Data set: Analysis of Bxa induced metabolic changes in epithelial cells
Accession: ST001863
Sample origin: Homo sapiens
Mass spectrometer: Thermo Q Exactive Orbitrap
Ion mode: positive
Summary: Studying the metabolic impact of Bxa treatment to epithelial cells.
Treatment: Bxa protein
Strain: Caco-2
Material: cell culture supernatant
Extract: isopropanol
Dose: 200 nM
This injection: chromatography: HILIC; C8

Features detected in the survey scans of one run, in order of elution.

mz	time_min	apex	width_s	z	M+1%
146.980	0.48	2.2e4	41	-	-
218.920	0.48	2.0e4	3	-	-
128.071	0.48	4.2e4	42	-	-
324.077	0.48	2.0e4	9	-	-
288.181	0.48	1.9e4	45	-	-
250.178	0.49	9.1e4	26	1	13
132.102	0.49	9.0e4	8	1	8
172.133	0.49	2.1e4	14	-	-
130.086	0.49	2.8e4	60	-	-
685.436	0.49	1.8e4	11	1	58
266.173	0.51	1.8e4	7	-	-
186.149	0.51	4.8e4	19	-	-
107.967	0.53	5.1e4	20	-	-
166.086	0.55	4.6e4	42	-	-
120.081	0.55	1.7e4	42	-	-
341.104	0.56	1.8e4	14	-	-
128.143	0.57	9.4e4	8	-	-
90.055	0.59	2.0e4	62	-	-
92.037	0.60	3.2e4	67	-	-
170.081	0.60	1.7e4	61	-	-
100.112	0.65	7.5e4	15	-	-
116.071	0.66	4.9e4	20	-	-
469.393	0.67	2.1e4	41	-	-
146.027	0.68	1.8e4	42	-	-
132.102	0.69	8.6e4	9	-	-
124.087	0.70	5.8e4	14	-	-
174.128	0.71	2.6e4	61	-	-
171.149	0.73	9.9e4	10	-	-
201.233	0.76	5.6e4	12	-	-
158.154	0.76	2.3e4	58	-	-
163.133	0.77	1.3e5	3	-	-
277.910	0.79	1.8e4	27	-	-
163.133	0.79	1.4e5	3	-	-
195.088	0.79	4.1e4	60	-	-
158.027	0.80	7.9e4	3	-	-
132.102	0.82	8.2e4	6	-	-
468.390	0.82	6.8e4	63	-	-
263.184	0.84	5.1e4	57	1	9
496.421	0.84	5.0e4	64	-	-
439.383	0.84	2.6e4	63	-	-
